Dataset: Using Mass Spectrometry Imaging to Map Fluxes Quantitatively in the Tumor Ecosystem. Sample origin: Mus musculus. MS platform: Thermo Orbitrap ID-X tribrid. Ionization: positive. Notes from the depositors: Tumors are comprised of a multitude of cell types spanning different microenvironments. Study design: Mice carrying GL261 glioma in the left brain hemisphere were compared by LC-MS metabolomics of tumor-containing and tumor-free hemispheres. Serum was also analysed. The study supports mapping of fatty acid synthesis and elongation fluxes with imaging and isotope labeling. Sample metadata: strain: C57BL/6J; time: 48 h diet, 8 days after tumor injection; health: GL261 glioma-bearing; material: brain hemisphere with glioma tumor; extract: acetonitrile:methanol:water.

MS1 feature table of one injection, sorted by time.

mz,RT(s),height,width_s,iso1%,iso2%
89.060,775,7.1e3,18,-,-
420.857,775,6.6e3,18,-,-
100.076,775,6.4e3,18,-,-
105.055,775,5.9e3,8,-,-
770.809,775,5.5e3,18,-,-
618.790,775,4.9e3,12,-,-
574.839,775,4.6e3,78,-,-
113.071,775,4.4e3,27,-,-
498.822,775,3.9e3,41,-,-
478.848,775,3.8e3,18,-,-
596.821,775,3.7e3,20,-,-
656.775,775,3.5e3,150,-,-
794.754,775,3.3e3,25,-,-
200.957,775,3.0e3,50,-,-
588.827,775,2.8e3,16,-,-
213.092,775,2.7e3,33,-,-
124.039,775,2.7e3,35,-,-
396.899,777,5.5e4,22,-,-
594.845,777,1.6e4,16,-,-
123.964,777,1.3e4,16,-,-
298.912,777,1.1e4,14,-,-
280.902,777,1.0e4,18,-,-
123.080,777,5.5e3,41,-,-
418.868,777,5.1e3,21,-,-
123.100,777,4.9e3,23,-,-
538.815,777,3.7e3,10,-,-
115.087,777,3.5e3,38,-,-
96.044,777,3.5e3,21,-,-
816.736,777,3.4e3,10,-,-
434.855,777,3.4e3,27,-,-
594.832,777,3.0e3,92,-,-
400.244,777,2.6e3,68,-,-
257.149,777,2.6e3,25,-,-
161.050,777,2.5e3,29,-,-
228.196,777,2.4e3,35,-,-
418.881,779,4.3e4,14,-,-
128.953,779,1.5e4,16,-,-
616.827,779,1.2e4,10,-,-
638.809,779,1.0e4,8,-,-
320.894,779,8.2e3,12,-,-
460.837,779,7.3e3,12,-,-
500.830,779,6.9e3,12,-,-
302.884,779,6.6e3,10,-,-
540.822,779,6.2e3,10,-,-
658.784,779,4.4e3,14,-,-
163.133,779,4.2e3,39,-,-
84.044,779,4.1e3,19,-,-
99.055,779,4.0e3,12,-,-
280.873,779,3.8e3,8,-,-
440.852,779,3.5e3,16,-,-
618.802,779,2.8e3,10,-,-
168.069,779,2.6e3,35,-,-
258.891,779,2.5e3,18,-,-
440.863,781,3.8e4,10,-,-
462.845,781,2.8e4,10,-,-
324.866,781,7.1e3,8,-,-
286.875,781,4.4e3,17,-,-
173.081,781,4.4e3,8,-,-
382.869,781,4.3e3,8,-,-
546.828,781,3.9e3,8,-,-
342.876,781,3.7e3,12,-,-
322.890,781,3.7e3,25,-,-
179.061,781,3.6e3,33,-,-
518.840,781,2.3e3,10,-,-
484.827,783,1.6e4,10,-,-
100.076,783,7.1e3,10,-,-
103.075,783,6.2e3,12,-,-
568.810,783,5.9e3,8,-,-
193.095,783,5.8e3,10,-,-
590.792,783,4.7e3,8,-,-
105.055,783,3.6e3,10,-,-
506.809,783,3.5e3,8,-,-
282.909,783,3.3e3,25,-,-
199.957,783,3.0e3,56,-,-
99.066,783,2.9e3,37,-,-
280.914,785,1.0e4,29,-,-
622.811,785,8.6e3,23,-,-
516.846,785,8.0e3,23,-,-
72.081,785,7.2e3,41,-,-
299.959,785,7.2e3,38,-,-
83.060,785,6.2e3,21,-,-
86.060,785,5.2e3,8,-,-
410.856,785,3.3e3,23,-,-
326.867,785,2.9e3,23,-,-
494.838,785,2.9e3,17,-,-
652.792,785,2.8e3,8,-,-
392.845,787,2.6e4,25,-,-
168.943,787,1.9e4,10,-,-
129.957,787,1.3e4,8,-,-
560.810,787,9.9e3,25,-,-
261.121,787,9.3e3,15,-,-
234.073,787,8.3e3,12,-,-
131.118,787,7.0e3,45,-,-
706.793,787,6.4e3,23,-,-
666.775,787,6.4e3,10,-,-
728.775,787,5.0e3,8,-,-
277.089,787,4.3e3,19,-,-
790.775,787,3.7e3,21,-,-
565.829,787,2.7e3,17,-,-
213.073,789,4.2e4,13,9,-
130.958,789,1.1e4,8,-,-
644.793,789,7.5e3,23,-,-
103.956,789,5.9e3,9,-,-
139.123,789,5.7e3,19,-,-
281.948,789,4.1e3,31,-,-
175.119,789,3.7e3,29,-,-
299.110,789,2.9e3,8,-,-
274.905,791,6.1e4,15,-,-
274.903,791,1.6e4,19,-,-
123.964,791,1.6e4,17,-,-
432.838,791,6.1e3,23,-,-
88.076,791,5.4e3,11,-,-
163.133,791,4.3e3,42,-,-
212.033,791,3.7e3,17,-,-
186.944,791,3.1e3,13,-,-
750.757,791,2.7e3,10,-,-
582.792,791,2.6e3,21,-,-
173.478,793,1.8e4,7,-,-
454.846,793,1.4e4,27,-,-
145.134,793,1.2e4,13,-,-
538.828,793,1.1e4,27,-,-
581.838,793,8.0e3,15,-,-
665.821,793,7.0e3,11,-,-
348.881,793,6.6e3,27,-,-
749.803,793,5.1e3,15,-,-
86.060,793,4.8e3,9,-,-
128.944,793,4.2e3,15,-,-
720.775,793,4.0e3,15,-,-
718.803,793,3.7e3,13,-,-
466.854,793,3.5e3,19,-,-
811.802,793,2.9e3,11,-,-
852.775,793,2.7e3,11,-,-
128.967,793,2.6e3,13,-,-
286.928,793,2.5e3,11,-,-
498.809,793,2.4e3,11,-,-
874.757,793,2.4e3,13,-,-
128.950,794,6.4e4,9,-,-
318.900,794,4.7e4,15,-,-
614.812,794,2.3e4,17,-,-
698.794,794,1.8e4,13,-,-
370.863,794,1.7e4,27,-,-
632.848,794,1.6e4,15,-,-
380.867,794,1.6e4,13,-,-
138.091,794,1.5e4,40,-,-
738.812,794,1.4e4,13,-,-
822.795,794,9.5e3,15,-,-
561.829,794,7.8e3,13,-,-
592.803,794,7.1e3,17,-,-
760.794,794,6.9e3,13,-,-
519.838,794,6.3e3,17,-,-
234.908,794,5.9e3,11,-,-
634.820,794,5.8e3,17,-,-
623.830,794,5.1e3,11,-,-
68.727,794,4.7e3,15,-,-
488.838,794,4.5e3,11,-,-
111.055,794,4.4e3,25,-,-
645.811,794,4.1e3,13,-,-
359.888,794,4.1e3,17,-,-
138.066,794,3.5e3,40,-,-
393.864,794,3.5e3,15,-,-
253.923,794,3.5e3,15,-,-
147.984,794,3.1e3,134,-,-
127.087,794,3.0e3,155,-,-
656.802,794,3.0e3,13,-,-
97.076,794,2.9e3,46,-,-
203.082,794,2.6e3,15,-,-
402.883,796,6.5e4,15,4,-
508.847,796,5.0e4,13,10,-
530.829,796,3.9e4,15,8,-
592.829,796,3.9e4,15,7,-
570.847,796,3.8e4,15,6,-
486.865,796,3.4e4,15,-,-
676.812,796,2.4e4,17,-,-
654.830,796,2.3e4,17,-,-
716.830,796,1.5e4,15,-,-
252.928,796,1.5e4,15,-,-
476.828,796,1.3e4,25,-,-
636.793,796,1.1e4,15,-,-
131.118,796,8.4e3,15,-,-
800.813,796,8.0e3,15,-,-
220.930,796,7.1e3,25,-,-
782.776,796,7.0e3,15,-,-
104.037,796,5.9e3,17,-,-
526.883,796,5.8e3,13,-,-
180.964,796,5.5e3,21,-,-
257.948,796,5.5e3,36,-,-
319.895,796,5.2e3,17,-,-
707.811,796,5.0e3,15,-,-
143.068,796,5.0e3,13,-,-
658.775,796,4.7e3,11,-,-
188.070,796,4.3e3,23,-,-
292.908,796,4.0e3,23,-,-
729.794,796,3.7e3,13,-,-
612.838,796,3.3e3,13,-,-
425.860,796,3.3e3,17,-,-
432.864,796,3.2e3,23,-,-
308.886,796,3.2e3,17,-,-
618.811,796,3.2e3,15,-,-
203.956,796,3.1e3,25,-,-
358.880,796,2.4e3,19,-,-
694.848,796,2.3e3,11,-,-
215.125,796,2.3e3,11,-,-
208.939,798,5.3e4,15,-,-
326.874,798,5.0e4,27,-,-
486.839,798,4.0e4,15,-,-
552.811,798,2.6e4,17,-,-
358.893,798,1.6e4,15,-,-
464.883,798,1.2e4,13,-,-
234.911,798,1.2e4,13,-,-
548.866,798,1.1e4,15,-,-
302.896,798,7.8e3,25,-,-
684.811,798,7.3e3,21,-,-
380.865,798,7.2e3,15,-,-
314.903,798,7.0e3,15,-,-
603.820,798,6.7e3,13,-,-
435.855,798,6.3e3,17,-,-
268.893,798,6.1e3,13,-,-
446.836,798,6.1e3,13,-,-
224.907,798,5.3e3,31,-,-
884.794,798,4.7e3,17,-,-
304.892,798,4.6e3,29,-,-
354.895,798,4.0e3,13,-,-
380.900,798,3.9e3,13,-,-
446.834,798,3.9e3,19,-,-
804.759,798,3.8e3,9,-,-
324.878,798,3.3e3,25,-,-
713.784,798,2.5e3,15,-,-
769.812,798,2.4e3,15,-,-
179.035,798,2.4e3,29,-,-
146.980,800,5.7e4,21,-,-
202.925,800,2.2e4,33,-,-
173.477,800,1.9e4,15,-,-
541.820,800,7.4e3,13,-,-
105.045,800,6.6e3,21,-,-
242.912,800,6.3e3,34,-,-
123.080,800,6.1e3,43,-,-
202.922,800,5.9e3,29,-,-
296.918,800,5.5e3,13,-,-
696.820,800,4.1e3,15,-,-
162.929,800,3.5e3,19,-,-
477.846,800,3.5e3,17,-,-
112.087,800,2.4e3,35,-,-
111.080,800,2.3e3,35,-,-
122.096,802,7.4e4,42,8,-
121.966,802,4.3e4,153,-,-
184.919,802,2.5e4,10,-,-
123.964,802,1.8e4,15,-,-
88.112,802,1.2e4,21,-,-
72.081,802,9.2e3,17,-,-
114.091,802,7.5e3,19,-,-
158.154,802,7.4e3,23,-,-
88.076,802,6.8e3,10,-,-
111.092,802,5.5e3,17,-,-
89.060,802,5.0e3,17,-,-
86.908,802,4.8e3,15,-,-
99.066,802,4.7e3,25,-,-
102.055,802,4.0e3,17,-,-
105.954,802,3.6e3,99,-,-
110.071,802,3.6e3,73,-,-
104.008,802,3.4e3,17,-,-
140.971,802,2.5e3,27,-,-
74.096,804,6.7e4,25,-,-
396.849,804,3.2e4,11,-,-
462.821,804,1.7e4,8,-,-
524.821,804,9.1e3,8,-,-
292.882,804,7.2e3,10,-,-
139.123,804,7.1e3,33,-,-
104.037,804,5.9e3,10,-,-
608.804,804,5.8e3,8,-,-
502.813,804,5.0e3,10,-,-
356.856,806,6.5e4,10,-,-
250.888,806,2.2e4,8,-,-
342.848,806,1.2e4,8,-,-
440.839,806,1.2e4,11,-,-
252.890,806,1.0e4,10,-,-
224.912,806,9.1e3,10,-,-
334.874,806,8.4e3,8,-,-
84.911,806,6.8e3,17,-,-
408.819,806,6.1e3,8,-,-
418.857,806,5.5e3,8,-,-
502.839,806,5.3e3,8,-,-
358.854,806,5.0e3,8,-,-
306.858,808,6.8e4,8,-,-
372.830,808,3.8e4,8,-,-
280.873,808,3.7e4,10,-,-
258.891,808,3.3e4,10,-,-
84.911,808,2.9e4,15,-,-
302.855,808,2.2e4,10,-,-
412.823,808,1.6e4,8,-,-
308.856,808,8.8e3,8,-,-
350.848,808,6.9e3,8,-,-
386.837,808,4.5e3,8,-,-
186.918,808,3.7e3,13,-,-
91.054,808,3.3e3,35,-,-
172.116,808,2.8e3,23,-,-
200.894,810,6.4e4,10,-,-
146.980,810,6.3e4,21,-,-
322.832,810,5.6e4,10,-,-
236.909,810,4.9e4,12,-,-
78.956,810,4.4e4,12,-,-
296.847,810,2.6e4,10,-,-
388.804,810,2.6e4,8,-,-
318.829,810,1.8e4,8,-,-
268.864,810,1.6e4,8,-,-
193.998,810,1.3e4,8,-,-
324.830,810,1.2e4,8,-,-
130.159,810,1.2e4,14,-,-
121.086,810,1.1e4,31,-,-
86.909,810,1.1e4,14,-,-
131.118,810,9.1e3,12,-,-
202.892,810,9.1e3,10,-,-
80.049,810,8.1e3,23,-,-
366.822,810,6.4e3,8,-,-
103.075,810,6.0e3,32,-,-
78.955,810,5.7e3,14,-,-
141.051,810,5.2e3,29,-,-
130.967,810,4.9e3,59,-,-
125.071,810,4.5e3,19,-,-
406.776,810,4.5e3,8,-,-
151.096,810,3.6e3,21,-,-
154.061,810,2.4e3,14,-,-
94.929,811,4.8e4,6,-,-
338.806,811,4.7e4,10,-,-
274.865,811,4.7e4,14,-,-
212.092,811,2.4e4,29,-,-
284.838,811,2.0e4,10,-,-
91.029,811,1.7e4,45,-,-
404.778,811,1.7e4,8,-,-
334.803,811,1.6e4,8,-,-
382.796,811,1.1e4,8,-,-
88.076,811,7.9e3,25,-,-
466.778,811,7.3e3,8,-,-
87.044,811,7.2e3,19,-,-
390.769,811,6.7e3,8,-,-
164.898,811,4.9e3,8,-,-
178.975,811,4.7e3,21,-,-
105.045,811,4.3e3,16,-,-
134.012,811,2.6e3,23,-,-
216.868,813,6.1e4,14,-,-
96.927,813,4.3e4,10,-,-
350.777,813,1.9e4,28,-,-
420.752,813,1.5e4,8,-,-
180.871,813,1.3e4,8,-,-
218.866,813,1.2e4,16,-,-
340.804,813,1.1e4,10,-,-
250.047,813,1.0e4,12,-,-
96.927,813,7.9e3,12,-,-
422.750,813,7.4e3,8,-,-
252.878,813,7.2e3,18,-,-
276.863,813,7.0e3,12,-,-
482.752,813,6.9e3,10,-,-
520.708,813,5.9e3,12,-,-
277.095,813,5.8e3,29,-,-
352.775,813,5.5e3,14,-,-
112.051,813,4.6e3,16,-,-
111.055,813,4.6e3,33,-,-
476.719,813,4.3e3,8,-,-
644.709,813,4.2e3,8,-,-
620.664,813,3.5e3,10,-,-
354.780,815,5.4e4,14,-,-
178.871,815,5.4e4,17,-,-
300.812,815,3.3e4,14,-,-
312.821,815,2.8e4,29,-,-
356.778,815,1.9e4,12,-,-
229.047,815,1.5e4,16,-,-
498.726,815,1.1e4,12,-,-
176.870,815,1.0e4,12,-,-
560.727,815,8.1e3,14,-,-
660.683,815,6.0e3,12,-,-
400.768,815,5.0e3,14,-,-
450.733,815,4.9e3,23,-,-
500.724,815,4.5e3,10,-,-
562.725,815,3.5e3,14,-,-
302.810,815,3.3e3,14,-,-
358.776,815,2.8e3,12,-,-
156.077,815,2.8e3,48,-,-
334.844,815,2.7e3,32,-,-
484.750,815,2.6e3,10,-,-
232.842,817,6.3e4,12,-,-
436.726,817,1.6e4,14,-,-
398.770,817,1.5e4,12,-,-
318.784,817,8.5e3,12,-,-
406.743,817,8.1e3,21,-,-
178.879,817,7.8e3,12,-,-
516.698,817,7.7e3,14,-,-
290.833,817,7.7e3,8,-,-
314.819,817,7.4e3,23,-,-
100.076,817,7.2e3,32,-,-
95.060,817,6.4e3,17,-,-
598.683,817,6.2e3,14,-,-
243.981,817,5.8e3,16,-,-
536.682,817,5.6e3,16,-,-
438.724,817,5.5e3,16,-,-
476.744,817,5.1e3,12,-,-
105.045,817,5.0e3,16,-,-
202.228,817,4.8e3,93,-,-
315.084,817,4.3e3,19,-,-
99.066,817,4.3e3,20,-,-
408.741,817,4.3e3,20,-,-
105.954,817,4.0e3,17,-,-
